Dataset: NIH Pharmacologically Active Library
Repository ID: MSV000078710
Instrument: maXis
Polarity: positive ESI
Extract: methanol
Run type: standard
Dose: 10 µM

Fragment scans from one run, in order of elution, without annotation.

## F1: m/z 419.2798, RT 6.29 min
    '134.065': 28
    '149.875': 23
    '226.915': 26
    '244.021': 29
    '295.894': 24
    '321.139': 28
    '343.855': 30
    '346.951': 27
    '352.280': 22
    '419.279': 100

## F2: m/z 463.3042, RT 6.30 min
    '142.070': 17
    '156.075': 15
    '175.149': 15
    '199.098': 18
    '267.105': 15
    '279.985': 14
    '307.858': 15
    '321.211': 15
    '417.244': 16
    '463.303': 100

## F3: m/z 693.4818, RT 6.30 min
    '275.190': 17
    '288.924': 13
    '386.170': 16
    '419.205': 15
    '457.193': 13
    '463.141': 14
    '467.133': 14
    '538.393': 13
    '538.925': 15
    '693.476': 100

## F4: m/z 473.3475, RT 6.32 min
    '152.034': 9
    '189.026': 9
    '256.966': 9
    '271.029': 8
    '328.179': 8
    '334.322': 8
    '347.689': 8
    '453.202': 7
    '453.825': 8
    '473.342': 100

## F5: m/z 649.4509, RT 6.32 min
    '227.178': 8
    '272.134': 8
    '273.249': 9
    '336.955': 8
    '340.887': 8
    '477.196': 10
    '537.399': 12
    '538.398': 8
    '647.452': 11
    '649.446': 100

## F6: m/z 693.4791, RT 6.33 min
    '95.085': 79
    '292.838': 71
    '378.798': 73
    '403.176': 86
    '408.010': 100
    '449.190': 71
    '555.245': 94
    '607.551': 73
    '617.378': 98
    '666.444': 75

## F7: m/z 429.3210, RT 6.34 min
    '175.139': 16
    '178.162': 12
    '224.150': 13
    '253.013': 16
    '254.833': 15
    '261.118': 15
    '283.211': 12
    '300.962': 14
    '318.871': 14
    '429.317': 100

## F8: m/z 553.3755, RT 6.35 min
    '109.098': 40
    '117.961': 52
    '261.141': 39
    '266.913': 32
    '301.262': 33
    '313.174': 35
    '354.356': 43
    '385.467': 39
    '460.305': 36
    '551.358': 100

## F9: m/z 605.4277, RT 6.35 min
    '149.042': 10
    '151.159': 14
    '214.112': 11
    '217.989': 10
    '301.138': 14
    '453.808': 13
    '537.401': 10
    '560.378': 12
    '565.777': 10
    '605.419': 100

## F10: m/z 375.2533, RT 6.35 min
    '102.100': 67
    '132.061': 82
    '153.882': 67
    '202.109': 73
    '202.157': 87
    '220.946': 92
    '312.283': 73
    '318.132': 72
    '335.127': 75
    '368.346': 100

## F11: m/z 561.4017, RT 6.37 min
    '107.097': 10
    '122.996': 8
    '241.970': 9
    '243.213': 11
    '311.114': 9
    '348.878': 8
    '473.474': 8
    '520.297': 8
    '534.218': 8
    '561.396': 100

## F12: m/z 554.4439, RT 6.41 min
    '102.091': 27
    '115.043': 13
    '117.952': 14
    '123.118': 26
    '224.994': 12
    '283.264': 65
    '284.267': 16
    '307.268': 13
    '340.321': 100
    '341.325': 24

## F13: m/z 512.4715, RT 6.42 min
    '108.131': 30
    '115.019': 90
    '115.033': 43
    '129.091': 42
    '132.018': 32
    '133.030': 34
    '143.016': 100
    '159.126': 30
    '311.294': 34
    '368.352': 42

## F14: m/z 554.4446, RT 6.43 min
    '93.049': 22
    '166.149': 22
    '177.979': 23
    '263.222': 23
    '280.698': 23
    '283.263': 100
    '313.182': 22
    '315.179': 28
    '340.320': 97
    '366.333': 45

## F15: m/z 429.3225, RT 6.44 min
    '123.121': 88
    '144.964': 78
    '158.966': 78
    '162.123': 100
    '184.890': 81
    '202.104': 76
    '307.237': 78
    '321.218': 88
    '347.125': 88
    '411.281': 76

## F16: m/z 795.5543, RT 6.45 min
    '158.961': 49
    '234.042': 51
    '277.214': 48
    '278.286': 50
    '391.134': 57
    '453.266': 50
    '537.397': 100
    '619.001': 51
    '627.872': 49
    '762.358': 49

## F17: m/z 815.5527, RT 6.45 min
    '187.127': 14
    '412.008': 14
    '452.808': 12
    '488.344': 12
    '537.391': 100
    '538.380': 14
    '538.397': 23
    '538.449': 13
    '538.495': 12
    '725.737': 13

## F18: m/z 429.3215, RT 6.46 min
    '108.098': 16
    '134.993': 19
    '150.023': 15
    '150.170': 21
    '206.199': 19
    '214.148': 17
    '232.881': 15
    '349.179': 15
    '403.240': 19
    '429.320': 100

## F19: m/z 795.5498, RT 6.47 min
    '226.951': 32
    '261.160': 26
    '296.158': 26
    '306.958': 27
    '311.294': 25
    '537.394': 49
    '539.410': 28
    '587.788': 25
    '640.986': 26
    '795.539': 100

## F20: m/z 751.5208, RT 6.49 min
    '335.980': 19
    '339.092': 18
    '424.766': 17
    '449.186': 16
    '469.328': 17
    '537.396': 27
    '711.398': 20
    '711.943': 24
    '712.447': 20
    '751.514': 100

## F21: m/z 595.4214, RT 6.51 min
    '81.967': 10
    '129.979': 9
    '133.097': 9
    '307.153': 9
    '309.203': 100
    '311.255': 10
    '388.207': 9
    '470.244': 8
    '537.396': 11
    '591.378': 8

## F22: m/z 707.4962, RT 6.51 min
    '115.041': 8
    '190.125': 7
    '204.929': 6
    '297.900': 6
    '342.074': 7
    '505.222': 7
    '526.316': 7
    '537.403': 17
    '563.072': 6
    '707.487': 100

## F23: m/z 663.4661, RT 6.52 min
    '187.080': 4
    '303.075': 3
    '310.215': 5
    '401.228': 4
    '495.252': 3
    '582.324': 4
    '592.497': 4
    '607.372': 5
    '642.403': 3
    '663.462': 100

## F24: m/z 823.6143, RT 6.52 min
    '130.920': 19
    '159.971': 15
    '243.943': 14
    '259.160': 13
    '327.120': 12
    '356.390': 14
    '494.193': 14
    '537.393': 100
    '538.397': 45
    '539.403': 35

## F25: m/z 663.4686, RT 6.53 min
    '158.960': 3
    '345.164': 3
    '439.203': 5
    '481.259': 3
    '496.271': 3
    '551.322': 5
    '552.334': 3
    '607.395': 4
    '659.129': 4
    '663.463': 100

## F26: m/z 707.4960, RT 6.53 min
    '107.961': 93
    '261.124': 96
    '297.230': 89
    '306.846': 87
    '332.988': 98
    '372.238': 93
    '385.416': 84
    '495.813': 100
    '510.119': 98
    '537.372': 84

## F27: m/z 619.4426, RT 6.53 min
    '168.931': 7
    '240.959': 6
    '275.983': 7
    '287.069': 6
    '396.351': 6
    '403.171': 7
    '509.606': 6
    '577.344': 10
    '581.483': 7
    '619.438': 100

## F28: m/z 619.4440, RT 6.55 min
    '203.109': 3
    '240.961': 5
    '242.965': 4
    '308.871': 3
    '327.818': 3
    '335.349': 3
    '479.218': 3
    '498.680': 3
    '612.689': 4
    '619.436': 100

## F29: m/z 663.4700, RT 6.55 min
    '205.117': 8
    '257.835': 8
    '309.200': 9
    '324.813': 11
    '335.229': 9
    '345.163': 10
    '481.276': 8
    '496.289': 8
    '537.419': 11
    '663.463': 100

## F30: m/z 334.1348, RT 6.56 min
    '119.082': 38
    '146.025': 30
    '154.018': 38
    '160.104': 46
    '238.095': 42
    '240.265': 49
    '266.128': 100
    '281.146': 51
    '281.188': 30
    '290.104': 31

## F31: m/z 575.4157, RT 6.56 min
    '168.936': 8
    '186.947': 6
    '203.186': 6
    '210.262': 8
    '295.907': 6
    '370.247': 6
    '383.192': 6
    '393.171': 6
    '393.215': 7
    '575.411': 100

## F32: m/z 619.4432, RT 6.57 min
    '178.928': 6
    '216.985': 6
    '234.999': 6
    '240.962': 10
    '409.153': 6
    '413.273': 6
    '514.723': 6
    '579.342': 10
    '615.905': 6
    '619.437': 100

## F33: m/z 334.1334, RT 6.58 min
    '117.063': 31
    '161.078': 29
    '164.105': 31
    '171.067': 34
    '238.093': 72
    '260.053': 42
    '264.115': 29
    '266.132': 100
    '277.121': 29
    '332.330': 40

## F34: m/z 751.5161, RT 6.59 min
    '240.922': 27
    '246.111': 29
    '319.252': 33
    '333.918': 34
    '384.795': 31
    '430.520': 28
    '494.879': 31
    '501.819': 29
    '693.372': 30
    '751.515': 100

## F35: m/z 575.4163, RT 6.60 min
    '95.087': 4
    '194.120': 4
    '201.165': 3
    '216.915': 3
    '219.013': 3
    '240.964': 3
    '421.192': 3
    '440.943': 4
    '569.965': 3
    '575.411': 100

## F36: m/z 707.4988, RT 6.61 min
    '104.096': 27
    '116.992': 25
    '133.083': 29
    '253.013': 32
    '271.121': 23
    '363.990': 27
    '372.173': 24
    '536.082': 24
    '537.401': 27
    '707.489': 100

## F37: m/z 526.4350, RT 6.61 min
    '133.095': 59
    '140.905': 62
    '177.032': 70
    '241.070': 62
    '254.878': 100
    '329.233': 79
    '349.187': 79
    '351.186': 68
    '412.238': 76
    '439.248': 60

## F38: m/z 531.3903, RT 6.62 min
    '133.102': 6
    '152.997': 6
    '201.123': 6
    '228.137': 6
    '249.907': 6
    '312.344': 6
    '331.186': 6
    '391.792': 6
    '466.140': 6
    '531.387': 100

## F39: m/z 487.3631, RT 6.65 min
    '179.181': 5
    '225.080': 5
    '332.941': 6
    '334.253': 5
    '363.819': 6
    '402.916': 6
    '441.805': 6
    '457.419': 5
    '471.747': 4
    '487.359': 100

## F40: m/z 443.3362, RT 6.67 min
    '176.900': 6
    '202.081': 6
    '221.124': 6
    '241.756': 6
    '254.944': 6
    '345.181': 6
    '366.150': 7
    '375.258': 6
    '424.380': 8
    '443.330': 100

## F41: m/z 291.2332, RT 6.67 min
    '99.022': 30
    '109.100': 27
    '122.097': 22
    '129.068': 23
    '179.107': 100
    '180.108': 53
    '192.148': 21
    '207.120': 21
    '219.136': 25
    '227.854': 26

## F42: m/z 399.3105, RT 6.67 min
    '159.108': 77
    '212.096': 90
    '216.138': 100
    '217.099': 77
    '224.108': 83
    '229.151': 73
    '232.932': 73
    '295.938': 83
    '308.228': 78
    '359.232': 87

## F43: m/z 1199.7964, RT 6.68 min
    '195.203': 19
    '226.948': 21
    '259.176': 26
    '326.932': 20
    '537.393': 100
    '538.396': 59
    '539.394': 22
    '924.549': 20
    '1197.723': 22
    '1199.788': 59

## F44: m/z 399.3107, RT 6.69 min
    '133.086': 7
    '135.005': 8
    '143.087': 11
    '148.072': 7
    '188.830': 10
    '236.148': 8
    '284.140': 4
    '286.217': 7
    '303.110': 11
    '399.305': 100

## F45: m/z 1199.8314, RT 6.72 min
    '259.182': 16
    '490.250': 15
    '537.393': 100
    '538.402': 48
    '539.403': 14
    '547.260': 15
    '559.310': 15
    '685.434': 29
    '1197.738': 17
    '1197.794': 25

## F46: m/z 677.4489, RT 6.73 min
    '147.937': 21
    '185.050': 21
    '265.053': 33
    '360.894': 21
    '418.880': 21
    '471.397': 23
    '518.283': 23
    '537.397': 41
    '538.384': 26
    '677.452': 100

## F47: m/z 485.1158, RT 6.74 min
    '154.906': 65
    '158.097': 76
    '175.107': 65
    '220.110': 76
    '305.203': 69
    '354.034': 75
    '371.133': 73
    '384.147': 65
    '450.291': 100
    '481.292': 69

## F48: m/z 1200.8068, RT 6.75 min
    '221.171': 15
    '437.207': 17
    '530.874': 16
    '537.392': 100
    '538.394': 56
    '539.401': 19
    '540.381': 14
    '554.125': 14
    '685.420': 36
    '713.404': 14

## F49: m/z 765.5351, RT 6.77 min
    '173.020': 13
    '192.960': 13
    '240.252': 15
    '249.152': 16
    '344.804': 17
    '537.383': 18
    '537.412': 39
    '560.115': 13
    '716.214': 13
    '765.532': 100

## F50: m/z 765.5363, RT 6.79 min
    '204.064': 20
    '273.191': 20
    '285.171': 32
    '365.016': 23
    '369.356': 24
    '533.445': 24
    '537.391': 26
    '538.386': 39
    '538.413': 22
    '765.537': 100

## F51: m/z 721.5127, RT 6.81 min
    '123.044': 10
    '158.961': 8
    '326.893': 9
    '401.240': 10
    '403.264': 10
    '576.321': 9
    '669.402': 10
    '685.438': 25
    '714.765': 11
    '721.505': 100

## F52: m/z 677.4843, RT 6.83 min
    '163.113': 7
    '179.109': 6
    '215.092': 6
    '220.181': 6
    '305.081': 7
    '389.251': 6
    '537.391': 9
    '538.398': 6
    '612.630': 7
    '677.484': 100

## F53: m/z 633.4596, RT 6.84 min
    '125.064': 7
    '158.974': 7
    '184.890': 6
    '226.875': 6
    '226.954': 7
    '247.081': 7
    '302.902': 6
    '383.099': 6
    '536.401': 6
    '633.455': 100

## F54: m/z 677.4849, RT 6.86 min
    '144.955': 10
    '149.060': 11
    '316.116': 14
    '368.156': 11
    '384.156': 14
    '402.090': 11
    '537.397': 25
    '618.542': 12
    '675.529': 13
    '677.481': 100

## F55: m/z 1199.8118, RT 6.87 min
    '192.999': 11
    '396.364': 10
    '537.394': 100
    '538.399': 35
    '539.401': 18
    '685.391': 11
    '686.363': 13
    '686.452': 12
    '922.593': 12
    '1197.767': 17

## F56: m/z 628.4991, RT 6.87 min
    '133.089': 100
    '133.106': 69
    '187.100': 64
    '279.167': 71
    '291.691': 67
    '317.154': 64
    '361.261': 77
    '387.208': 67
    '457.330': 77
    '466.420': 64

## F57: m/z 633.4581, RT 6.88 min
    '158.966': 8
    '195.941': 10
    '269.956': 8
    '293.206': 9
    '309.204': 8
    '386.832': 9
    '418.738': 8
    '492.319': 8
    '604.441': 11
    '633.456': 100

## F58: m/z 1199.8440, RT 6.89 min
    '330.748': 10
    '481.066': 9
    '537.390': 100
    '538.399': 49
    '539.381': 16
    '540.382': 18
    '685.447': 19
    '922.606': 10
    '961.206': 12
    '1141.525': 9

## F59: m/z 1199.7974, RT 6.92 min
    '132.985': 8
    '280.188': 8
    '305.057': 9
    '427.173': 8
    '537.311': 10
    '537.393': 100
    '538.388': 37
    '539.398': 9
    '685.422': 15
    '686.424': 13

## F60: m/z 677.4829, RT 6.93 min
    '167.084': 12
    '180.952': 14
    '184.098': 12
    '313.199': 12
    '420.225': 10
    '537.380': 21
    '619.387': 12
    '635.490': 10
    '674.669': 12
    '677.474': 100

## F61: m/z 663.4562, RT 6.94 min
    '232.213': 65
    '346.161': 42
    '444.969': 44
    '495.261': 100
    '496.271': 62
    '551.328': 75
    '552.327': 69
    '607.381': 75
    '608.398': 52
    '663.462': 73

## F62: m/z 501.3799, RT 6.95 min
    '105.071': 6
    '203.175': 5
    '220.116': 5
    '254.043': 6
    '305.146': 5
    '305.172': 5
    '346.147': 5
    '399.388': 5
    '402.976': 5
    '501.372': 100

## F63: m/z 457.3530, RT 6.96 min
    '103.053': 69
    '129.048': 80
    '164.154': 88
    '182.995': 73
    '325.207': 100
    '366.980': 76
    '367.182': 76
    '397.957': 71
    '415.099': 86
    '424.442': 71

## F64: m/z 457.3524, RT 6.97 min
    '143.085': 9
    '223.084': 9
    '255.142': 8
    '266.130': 10
    '269.162': 10
    '295.141': 10
    '389.251': 9
    '414.241': 9
    '416.147': 11
    '457.351': 100

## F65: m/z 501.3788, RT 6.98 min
    '136.078': 13
    '161.131': 14
    '171.114': 14
    '197.059': 14
    '276.228': 13
    '291.236': 15
    '306.149': 15
    '385.177': 17
    '472.037': 15
    '501.376': 100

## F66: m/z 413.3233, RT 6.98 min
    '107.966': 15
    '134.109': 19
    '149.128': 15
    '150.136': 16
    '186.102': 16
    '263.097': 14
    '301.148': 16
    '340.299': 15
    '355.181': 15
    '413.323': 100

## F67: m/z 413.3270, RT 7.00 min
    '151.951': 17
    '168.161': 16
    '177.054': 15
    '233.854': 17
    '257.902': 16
    '260.074': 15
    '332.230': 16
    '334.224': 23
    '338.931': 15
    '413.324': 100

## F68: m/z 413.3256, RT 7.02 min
    '109.100': 88
    '162.136': 67
    '163.153': 88
    '175.147': 64
    '177.162': 100
    '314.042': 64
    '355.208': 90
    '387.271': 70
    '410.372': 72
    '411.370': 77

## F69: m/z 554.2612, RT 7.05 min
    '207.031': 37
    '267.212': 37
    '279.269': 38
    '309.204': 38
    '335.284': 39
    '551.316': 38
    '551.358': 40
    '552.316': 38
    '552.426': 52
    '554.262': 100

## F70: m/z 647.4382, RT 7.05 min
    '44.939': 20
    '113.113': 17
    '174.118': 21
    '185.137': 17
    '246.818': 15
    '331.135': 20
    '356.258': 18
    '535.359': 19
    '537.392': 15
    '647.438': 100

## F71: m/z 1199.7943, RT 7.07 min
    '220.169': 8
    '283.037': 10
    '306.038': 9
    '435.083': 9
    '461.472': 10
    '537.392': 100
    '538.396': 46
    '539.384': 16
    '664.426': 9
    '685.444': 14

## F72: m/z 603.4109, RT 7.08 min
    '117.091': 19
    '174.016': 19
    '231.044': 23
    '293.178': 19
    '317.200': 22
    '324.189': 20
    '407.214': 20
    '565.461': 19
    '601.362': 19
    '603.406': 100

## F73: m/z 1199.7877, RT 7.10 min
    '259.179': 8
    '537.392': 100
    '538.399': 42
    '539.396': 21
    '540.997': 10
    '686.435': 9
    '880.899': 10
    '928.463': 10
    '1197.800': 14
    '1199.781': 62

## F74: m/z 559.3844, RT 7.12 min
    '184.885': 25
    '239.176': 13
    '252.886': 14
    '272.953': 13
    '314.183': 14
    '314.840': 15
    '329.113': 16
    '387.270': 13
    '421.805': 16
    '559.379': 100

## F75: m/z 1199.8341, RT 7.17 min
    '416.322': 14
    '537.388': 100
    '538.400': 53
    '539.396': 44
    '540.409': 15
    '685.438': 24
    '686.428': 22
    '686.438': 16
    '803.651': 17
    '1197.753': 21

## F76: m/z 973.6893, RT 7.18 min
    '160.097': 3
    '398.236': 3
    '459.200': 3
    '459.276': 100
    '460.277': 33
    '461.278': 4
    '537.390': 40
    '538.395': 14
    '539.398': 4
    '540.393': 5

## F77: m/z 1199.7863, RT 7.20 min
    '225.113': 20
    '537.397': 100
    '538.403': 57
    '538.455': 23
    '539.381': 33
    '685.422': 51
    '686.431': 25
    '1197.735': 32
    '1198.158': 20
    '1199.777': 75

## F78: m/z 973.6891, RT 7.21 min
    '143.030': 13
    '189.166': 13
    '278.698': 16
    '315.815': 17
    '406.223': 17
    '459.277': 100
    '460.284': 29
    '470.788': 15
    '537.387': 34
    '538.399': 22

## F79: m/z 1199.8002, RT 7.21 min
    '260.175': 12
    '340.858': 12
    '364.970': 16
    '375.969': 14
    '537.391': 100
    '538.396': 49
    '539.394': 26
    '563.791': 12
    '687.455': 12
    '1197.743': 26

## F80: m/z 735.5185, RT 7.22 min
    '107.964': 89
    '119.083': 78
    '142.947': 100
    '207.066': 81
    '249.112': 96
    '401.914': 83
    '458.246': 83
    '459.252': 78
    '486.367': 78
    '520.934': 78

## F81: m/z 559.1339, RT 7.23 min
    '171.031': 34
    '208.110': 27
    '288.008': 27
    '299.063': 36
    '328.136': 30
    '374.111': 27
    '542.322': 29
    '556.828': 32
    '557.437': 34
    '559.129': 100

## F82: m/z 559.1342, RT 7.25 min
    '113.094': 46
    '146.095': 55
    '226.064': 47
    '227.050': 50
    '247.087': 51
    '284.029': 47
    '289.005': 48
    '520.366': 52
    '531.333': 49
    '559.134': 100

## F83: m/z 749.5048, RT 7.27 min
    '93.070': 35
    '224.812': 42
    '236.944': 39
    '408.883': 47
    '411.293': 38
    '420.858': 36
    '707.394': 40
    '709.381': 80
    '710.381': 74
    '711.369': 100

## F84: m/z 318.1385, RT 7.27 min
    '74.040': 11
    '105.069': 22
    '114.010': 68
    '133.102': 25
    '141.021': 100
    '142.029': 34
    '142.997': 12
    '143.021': 23
    '161.095': 31
    '178.126': 13

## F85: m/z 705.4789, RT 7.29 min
    '129.993': 18
    '162.909': 18
    '236.984': 18
    '313.263': 18
    '398.089': 19
    '426.869': 19
    '587.342': 20
    '630.333': 23
    '647.381': 22
    '705.474': 100

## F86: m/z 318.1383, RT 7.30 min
    '91.057': 28
    '114.011': 53
    '116.010': 26
    '133.082': 25
    '133.102': 41
    '141.022': 100
    '143.019': 63
    '146.080': 25
    '161.091': 52
    '211.034': 25

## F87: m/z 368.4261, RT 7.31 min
    '133.069': 86
    '147.078': 75
    '147.990': 84
    '174.092': 66
    '227.134': 100
    '235.121': 70
    '239.167': 70
    '241.077': 84
    '338.176': 96
    '366.302': 71

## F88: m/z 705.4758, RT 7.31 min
    '148.109': 25
    '181.193': 21
    '184.887': 21
    '220.181': 22
    '250.165': 20
    '313.193': 20
    '585.416': 24
    '663.470': 23
    '702.456': 47
    '705.477': 100

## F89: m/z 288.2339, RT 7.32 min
    '174.092': 7
    '202.119': 5
    '230.152': 14
    '232.170': 7
    '245.176': 6
    '258.184': 21
    '272.201': 100
    '273.207': 40
    '274.211': 9
    '288.231': 93

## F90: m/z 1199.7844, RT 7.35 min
    '219.173': 8
    '537.394': 34
    '538.395': 8
    '921.581': 5
    '922.588': 5
    '1195.756': 6
    '1196.745': 6
    '1196.813': 3
    '1197.749': 19
    '1199.774': 100

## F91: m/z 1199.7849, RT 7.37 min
    '219.171': 12
    '537.392': 100
    '538.400': 40
    '539.392': 12
    '540.396': 10
    '685.427': 14
    '686.443': 8
    '687.416': 8
    '709.381': 8
    '1197.779': 12

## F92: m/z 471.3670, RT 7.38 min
    '147.122': 10
    '150.141': 10
    '177.791': 8
    '250.063': 88
    '303.117': 8
    '306.125': 46
    '362.183': 100
    '363.185': 12
    '469.352': 12
    '471.363': 40

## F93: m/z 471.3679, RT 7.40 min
    '156.018': 17
    '174.031': 20
    '224.189': 17
    '250.061': 100
    '251.061': 22
    '306.121': 61
    '307.124': 18
    '362.182': 88
    '407.251': 20
    '471.367': 82

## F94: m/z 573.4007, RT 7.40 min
    '103.130': 23
    '215.148': 25
    '313.278': 19
    '348.328': 21
    '487.254': 19
    '498.308': 28
    '527.386': 39
    '571.380': 24
    '571.473': 20
    '573.401': 100

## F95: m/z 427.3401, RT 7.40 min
    '95.081': 17
    '109.103': 14
    '123.117': 16
    '231.204': 17
    '309.152': 15
    '309.240': 14
    '327.239': 17
    '381.333': 19
    '410.422': 16
    '427.339': 100

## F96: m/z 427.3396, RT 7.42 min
    '111.111': 26
    '153.064': 25
    '156.073': 26
    '158.958': 27
    '257.024': 27
    '330.155': 30
    '396.359': 26
    '407.283': 30
    '412.339': 31
    '427.334': 100

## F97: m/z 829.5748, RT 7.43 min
    '203.067': 22
    '587.841': 21
    '618.601': 24
    '717.450': 45
    '727.497': 21
    '754.474': 21
    '755.503': 100
    '756.503': 58
    '811.550': 26
    '829.571': 26

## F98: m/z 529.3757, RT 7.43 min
    '109.108': 15
    '135.123': 18
    '158.104': 19
    '180.104': 14
    '283.114': 15
    '347.790': 14
    '383.282': 14
    '397.287': 15
    '527.430': 34
    '529.372': 100

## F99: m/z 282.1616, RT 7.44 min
    '107.054': 28
    '119.086': 39
    '155.073': 44
    '165.043': 29
    '183.065': 34
    '197.127': 40
    '210.884': 30
    '226.097': 100
    '227.102': 34
    '282.161': 52

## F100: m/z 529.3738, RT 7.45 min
    '105.071': 24
    '111.002': 24
    '129.981': 28
    '147.173': 27
    '251.161': 20
    '298.213': 20
    '334.803': 20
    '455.073': 25
    '521.202': 23
    '529.372': 100

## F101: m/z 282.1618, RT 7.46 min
    '119.088': 19
    '163.111': 14
    '180.081': 17
    '182.085': 18
    '183.068': 22
    '185.112': 14
    '226.098': 100
    '227.098': 15
    '239.103': 14
    '266.127': 14

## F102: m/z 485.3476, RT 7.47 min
    '107.090': 23
    '224.055': 29
    '279.206': 24
    '306.205': 25
    '332.313': 27
    '368.718': 26
    '381.220': 25
    '466.364': 26
    '483.363': 32
    '485.345': 100

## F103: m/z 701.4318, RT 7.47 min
    '104.066': 39
    '111.082': 39
    '184.887': 56
    '275.130': 39
    '591.308': 48
    '645.368': 100
    '646.368': 50
    '657.441': 48
    '699.447': 55
    '701.429': 55

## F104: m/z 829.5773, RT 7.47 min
    '61.907': 19
    '216.924': 20
    '687.432': 23
    '712.315': 17
    '716.434': 23
    '717.445': 25
    '755.498': 100
    '756.497': 34
    '773.498': 17
    '774.520': 43

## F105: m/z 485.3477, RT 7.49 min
    '147.119': 18
    '148.116': 18
    '162.011': 24
    '248.177': 20
    '311.272': 18
    '358.685': 19
    '431.338': 18
    '439.353': 19
    '483.367': 27
    '485.349': 100

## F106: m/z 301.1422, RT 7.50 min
    '91.058': 100
    '112.988': 68
    '145.101': 68
    '184.063': 79
    '227.160': 73
    '248.195': 81
    '258.190': 69
    '272.210': 73
    '288.173': 74
    '299.255': 85

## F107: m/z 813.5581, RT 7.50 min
    '52.957': 82
    '230.787': 80
    '251.874': 79
    '339.297': 75
    '358.731': 77
    '361.306': 98
    '422.210': 70
    '452.778': 75
    '554.355': 75
    '813.557': 100

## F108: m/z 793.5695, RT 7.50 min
    '128.957': 100
    '134.095': 80
    '153.039': 76
    '157.094': 85
    '171.059': 78
    '207.097': 80
    '268.026': 78
    '324.121': 86
    '522.847': 78
    '553.352': 75

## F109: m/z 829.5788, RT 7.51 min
    '243.137': 27
    '715.434': 32
    '716.439': 51
    '717.449': 31
    '718.458': 24
    '754.495': 26
    '755.500': 100
    '756.493': 72
    '757.488': 26
    '829.578': 39

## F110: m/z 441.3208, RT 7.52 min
    '123.110': 75
    '137.127': 85
    '161.111': 100
    '163.148': 93
    '185.120': 95
    '196.116': 75
    '218.092': 87
    '224.928': 75
    '315.203': 78
    '374.195': 78

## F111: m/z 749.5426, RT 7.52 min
    '338.228': 13
    '344.771': 13
    '441.303': 14
    '487.363': 14
    '693.367': 15
    '700.439': 14
    '709.382': 38
    '710.381': 41
    '711.378': 22
    '749.537': 100

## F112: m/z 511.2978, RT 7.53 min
    '109.102': 16
    '146.943': 16
    '151.152': 18
    '200.159': 18
    '226.762': 16
    '237.131': 17
    '237.934': 16
    '241.976': 16
    '275.113': 55
    '511.293': 100

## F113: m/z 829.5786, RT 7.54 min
    '519.281': 14
    '687.430': 14
    '716.447': 17
    '717.451': 18
    '755.497': 100
    '756.503': 44
    '757.494': 17
    '774.514': 17
    '812.583': 15
    '829.569': 18

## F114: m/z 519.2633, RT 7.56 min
    '307.114': 4
    '343.173': 3
    '363.164': 5
    '387.271': 4
    '391.847': 3
    '461.913': 3
    '479.264': 8
    '480.268': 4
    '517.354': 4
    '519.260': 100

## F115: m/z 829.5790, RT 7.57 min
    '519.251': 16
    '687.443': 14
    '716.442': 11
    '717.452': 22
    '754.476': 13
    '755.499': 100
    '756.510': 45
    '757.511': 16
    '773.518': 13
    '812.567': 14

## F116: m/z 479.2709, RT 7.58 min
    '147.114': 4
    '251.046': 15
    '252.051': 12
    '253.054': 4
    '307.109': 7
    '308.112': 4
    '309.116': 4
    '363.166': 5
    '365.173': 3
    '479.270': 100

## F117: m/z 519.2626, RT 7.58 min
    '251.050': 7
    '346.161': 6
    '363.170': 6
    '401.230': 7
    '402.232': 5
    '415.729': 5
    '479.267': 100
    '480.270': 33
    '481.265': 7
    '519.259': 96

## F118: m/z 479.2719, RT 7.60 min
    '121.096': 32
    '157.806': 22
    '201.863': 19
    '216.060': 18
    '251.047': 100
    '252.047': 42
    '308.109': 45
    '364.179': 26
    '449.832': 19
    '477.321': 19
